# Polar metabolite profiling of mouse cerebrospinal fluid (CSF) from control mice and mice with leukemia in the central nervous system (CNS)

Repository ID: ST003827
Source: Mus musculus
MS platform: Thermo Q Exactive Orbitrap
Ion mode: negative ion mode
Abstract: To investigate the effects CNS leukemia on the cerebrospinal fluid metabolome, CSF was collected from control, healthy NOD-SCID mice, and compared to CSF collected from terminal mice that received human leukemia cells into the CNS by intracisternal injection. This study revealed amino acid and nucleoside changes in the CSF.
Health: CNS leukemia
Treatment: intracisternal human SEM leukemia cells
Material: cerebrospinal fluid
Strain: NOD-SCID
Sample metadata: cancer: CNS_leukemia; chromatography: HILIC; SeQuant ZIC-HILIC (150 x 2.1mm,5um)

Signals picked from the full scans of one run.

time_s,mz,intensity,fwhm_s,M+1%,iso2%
746,204.051,1.1e7,13,7,-
746,128.035,8.4e6,50,7,-
754,88.988,2.4e7,29,-,-
756,123.999,1.5e7,16,-,-
757,197.987,1.9e8,112,8,5
759,153.997,1.5e8,19,6,5
759,106.996,3.2e7,53,7,6
761,307.031,3.3e7,12,12,3
761,120.067,7.9e6,15,-,-
761,116.983,7.1e6,11,-,-
766,135.030,6.9e7,19,-,-
774,337.042,2.0e7,13,13,3
778,116.983,6.7e7,21,3,1
778,105.019,3.0e7,16,-,-
783,394.966,4.2e7,3,16,8
785,88.988,1.2e7,86,-,-
785,120.067,7.7e6,11,-,-
793,394.966,6.1e7,3,18,9
796,307.031,1.5e7,19,11,1
796,277.020,9.0e6,11,9,2
799,189.004,8.4e6,15,6,2
806,337.042,2.0e7,21,12,-
806,347.026,1.3e7,15,14,2
808,394.966,4.0e7,5,15,9
811,289.021,6.0e6,13,10,3
812,94.981,1.3e7,282,-,-
812,187.966,1.1e7,15,-,-
817,394.966,8.8e7,3,18,9
817,306.986,8.1e6,3,13,9
820,394.966,9.1e7,3,18,9
820,306.986,8.1e6,3,12,8
820,105.019,2.8e7,16,-,-
820,120.067,8.0e6,99,-,-
829,394.966,2.7e8,3,17,8
829,306.986,2.5e7,3,11,8
829,257.982,1.4e7,3,-,-
830,373.042,1.4e7,13,15,3
838,394.966,4.7e7,5,17,8
853,105.019,2.4e7,5,-,-
858,105.019,2.5e7,5,-,-
864,105.019,2.3e7,16,-,-
880,105.019,2.3e7,11,-,-
885,394.966,4.0e7,3,15,9
887,112.937,6.6e6,21,-,-
897,135.030,3.5e7,10,-,-
897,105.019,2.1e7,5,-,-
905,135.030,3.7e7,32,-,-
905,105.019,2.2e7,11,-,-
905,120.067,8.2e6,65,-,-
913,106.996,7.3e6,109,-,-
926,105.019,2.0e7,10,-,-
937,410.961,1.8e7,21,16,-
944,153.997,3.5e7,96,-,-
944,105.019,1.9e7,29,-,-
945,135.030,3.2e7,31,-,-
955,141.002,1.0e7,18,7,-
968,105.019,1.9e7,23,-,-
994,120.067,8.3e6,62,-,-
1005,135.030,2.7e7,8,-,-
1020,166.957,2.5e7,6,-,-
1022,120.067,1.0e7,6,-,-
1033,162.960,1.8e8,24,1,-
1033,166.957,4.5e7,21,-,-
1033,202.953,7.6e6,41,-,-
1034,268.924,6.3e7,40,3,-
1035,400.869,1.4e8,36,-,-
1035,334.897,1.3e8,39,4,-
1035,440.861,5.9e7,36,-,-
1035,546.825,2.6e7,33,-,-
1035,632.795,7.8e6,27,-,-
1036,100.986,5.8e7,30,-,-
1036,612.799,4.0e7,30,8,3
1036,506.833,3.9e7,34,-,-
1036,930.694,1.7e7,29,12,6
1036,80.012,1.5e7,11,-,-
1036,718.764,1.4e7,29,13,-
1036,559.816,1.1e7,27,-,-
1036,665.781,9.6e6,26,11,-
1036,685.779,9.0e6,25,-,-
1037,367.883,4.4e7,32,-,-
1037,824.729,2.5e7,29,11,5
1037,144.976,1.6e7,21,-,-
1037,184.968,1.6e7,48,-,-
1037,771.748,6.4e6,25,15,-
1039,294.904,9.9e7,41,-,-
1039,347.886,4.6e7,32,-,-
1039,738.760,6.2e6,25,12,-
1042,206.950,7.8e6,46,4,-
1044,140.978,8.8e6,49,-,-
1045,228.932,1.7e8,43,3,-
1045,188.939,6.8e7,46,-,-
1045,122.968,6.5e7,48,1,-
1045,312.915,9.2e6,40,-,-
1045,401.872,7.3e6,36,-,-
1050,100.986,5.2e7,6,-,-
1050,120.067,4.3e7,51,-,-
1056,166.957,3.5e7,14,-,-
1056,408.856,6.2e6,16,10,-
1061,310.878,1.4e7,22,4,8
1061,416.843,1.4e7,20,-,-
1061,350.871,1.4e7,22,-,-
1061,456.835,7.6e6,21,-,-
1062,244.906,1.6e7,24,-,-
1063,204.913,1.3e7,26,-,-
1068,100.986,3.9e7,19,-,-
1069,178.934,8.5e6,26,-,-
1076,94.981,9.8e6,62,-,-
1082,394.966,1.7e7,3,15,8
1087,105.019,7.8e6,26,-,-
1093,94.981,9.3e6,7,-,-
1098,394.966,1.6e7,4,16,-
1100,105.019,8.4e6,13,-,-
1106,105.019,8.6e6,7,-,-
1108,94.981,1.0e7,16,-,-
1111,135.030,7.9e6,13,-,-
1113,394.966,1.4e7,4,15,9
1120,105.019,8.8e6,13,-,-
1121,94.981,9.6e6,10,-,-
1121,135.030,8.0e6,10,-,-
1126,94.981,9.3e6,11,-,-
1136,394.966,9.0e7,3,16,9
1136,135.030,1.0e7,24,-,-
1136,306.986,8.1e6,3,12,8
1141,394.966,4.9e7,3,17,8
1154,105.019,1.0e7,23,-,-
1154,94.981,9.9e6,11,-,-
1157,394.966,2.2e7,3,16,8
1159,105.019,1.0e7,5,-,-
1160,135.030,9.0e6,10,-,-
1162,94.981,9.1e6,7,-,-
1173,105.019,9.9e6,15,-,-
1173,135.030,9.2e6,13,-,-
1193,105.019,1.0e7,23,-,-
1193,94.981,9.4e6,18,-,-
1200,105.019,1.0e7,10,-,-
1213,105.019,1.0e7,8,-,-
1213,135.030,9.3e6,13,-,-
1218,394.966,9.9e6,3,15,8
1218,94.981,9.2e6,11,-,-
1232,105.019,1.1e7,11,-,-
1232,94.981,9.7e6,10,-,-
1232,135.030,9.5e6,15,-,-
1240,135.030,9.4e6,8,-,-
1240,94.981,9.2e6,10,-,-
1242,105.019,1.1e7,15,-,-
1249,94.981,8.5e6,5,-,-
1252,94.981,9.1e6,5,-,-
